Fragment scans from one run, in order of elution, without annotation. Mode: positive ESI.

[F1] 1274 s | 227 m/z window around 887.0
- strong (>30%): 237.080
- medium (10-30%): 71.086	81.077	83.093	91.063	95.090	109.101	128.954	164.921	167.056	184.074	238.080	249.158
- weak (<10%): 73.047	80.955	85.108	86.103	93.074	97.105	107.087	111.117	120.987	121.101	123.117	135.117	142.967	164.930	167.980	225.043	239.077	239.095	285.010	299.062	579.536	857.759	858.762

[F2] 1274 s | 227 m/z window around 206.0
- strong (>30%): 78.999	100.116
- medium (10-30%): 55.055	62.982	83.093	95.054	98.988	107.050
- weak (<10%): 51.023	53.039	55.018	57.070	59.049	59.061	65.039	67.054	69.070	77.041	79.059	81.077	91.060	95.090	100.079	101.118	105.046	107.087	111.021	111.044	149.023	149.060	164.921	181.086	182.191

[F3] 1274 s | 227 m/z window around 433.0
- strong (>30%): 55.055	83.093	98.988	100.116	107.050
- medium (10-30%): 57.070	67.054	69.070	81.077	82.073	83.057	95.090	111.044	149.060	182.154	210.149
- weak (<10%): 56.058	62.982	71.086	79.059	85.108	91.060	97.105	98.100	100.079	101.118	109.101	110.060	142.967	167.070	213.178	227.176	242.175	343.307	383.316	419.353

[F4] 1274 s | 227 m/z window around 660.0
- strong (>30%): 100.116	182.154	210.149
- medium (10-30%): 55.055	57.070	67.054	69.070	71.086	81.077	83.093	95.090	107.050	109.101	111.044	128.071	128.954	209.165	547.472	553.460
- weak (<10%): 62.982	85.108	93.074	97.105	100.079	101.118	139.087	140.071	149.060	167.070	183.158	226.192	327.078	419.352	548.476	554.463	565.483

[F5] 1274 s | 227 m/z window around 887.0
- strong (>30%): 237.080
- medium (10-30%): 81.077	83.093	91.063	95.090	109.101	128.954	167.056	184.074	238.080	249.158
- weak (<10%): 71.086	73.047	80.955	85.108	86.103	93.074	97.105	107.087	120.987	121.101	123.117	135.117	142.967	164.921	164.930	167.980	181.071	225.043	239.077	239.095	285.010	299.062	579.536	857.758	858.763

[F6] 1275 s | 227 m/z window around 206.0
- strong (>30%): 78.999	100.116
- medium (10-30%): 55.055	62.982	83.093	95.054	98.988	107.050
- weak (<10%): 50.016	51.023	53.039	55.018	57.070	59.049	65.039	67.054	69.070	77.041	79.059	81.077	91.060	93.074	95.090	100.079	101.118	105.046	107.087	111.021	111.044	142.967	149.024	149.060	164.921	181.086	182.191

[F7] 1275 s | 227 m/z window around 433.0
- strong (>30%): 55.055	83.093	98.988	100.116	107.050
- medium (10-30%): 57.070	67.054	69.070	81.077	82.073	83.057	95.090	100.079	111.044	149.060	167.070	182.154	210.149	227.176
- weak (<10%): 62.982	71.086	79.059	91.059	97.105	101.118	109.101	110.060	111.117	209.165	213.178	228.159	242.175	337.212	343.307	419.353	423.247

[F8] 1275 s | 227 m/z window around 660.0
- strong (>30%): 100.116	182.154	210.149
- medium (10-30%): 55.055	57.070	67.054	69.070	71.086	81.077	83.093	95.090	107.050	109.101	111.044	128.071	128.954	209.165	553.459
- weak (<10%): 62.982	85.108	93.074	97.105	100.079	101.118	139.087	140.071	149.060	167.070	183.158	226.192	327.078	383.316	419.352	547.472	554.463	565.483

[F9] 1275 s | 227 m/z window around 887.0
- strong (>30%): 237.080
- medium (10-30%): 81.077	91.063	95.090	109.101	128.954	184.074	238.080
- weak (<10%): 71.086	73.047	78.961	80.955	83.093	85.108	86.103	93.074	97.105	107.087	120.987	121.101	123.117	135.117	142.967	149.045	164.921	167.056	167.980	181.071	223.064	225.043	239.077	239.095	249.158	299.062	579.536	857.758

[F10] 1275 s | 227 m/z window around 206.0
- strong (>30%): 100.116
- medium (10-30%): 55.055	62.982	78.999	83.093	95.054	98.988	107.050
- weak (<10%): 51.023	53.003	53.039	55.018	57.070	59.049	65.039	67.054	69.070	79.059	81.077	87.050	91.060	93.074	95.090	100.079	101.118	105.035	105.046	111.021	111.044	142.967	149.024	149.060	181.086

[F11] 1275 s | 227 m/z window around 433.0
- strong (>30%): 55.055	83.093	98.988	100.116	107.050
- medium (10-30%): 57.070	67.054	69.070	81.077	82.073	83.057	95.090	100.079	111.044	149.060	182.154	210.149	227.176
- weak (<10%): 56.058	62.982	71.086	79.059	85.108	91.060	97.105	101.118	109.101	110.060	167.070	209.165	213.178	228.160	242.175	343.307	383.315	419.352

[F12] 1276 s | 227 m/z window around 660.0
- strong (>30%): 100.116	182.154	210.149
- medium (10-30%): 55.055	57.070	67.054	69.070	71.086	81.077	83.093	95.090	107.050	109.101	111.044	128.071	128.954	209.165	547.472	553.459
- weak (<10%): 62.982	85.108	93.074	97.105	100.079	101.118	123.117	139.087	140.071	149.060	167.070	183.158	226.192	327.078	419.352	554.463	565.483

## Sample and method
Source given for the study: Air samples (PM2.5)
Instrument: Q Exactive HF-X
Preparation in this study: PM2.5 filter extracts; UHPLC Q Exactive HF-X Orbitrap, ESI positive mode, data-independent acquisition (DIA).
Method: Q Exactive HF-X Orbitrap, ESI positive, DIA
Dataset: MCOH LC-Orbitrap HRMS ESI+ POC Dataset
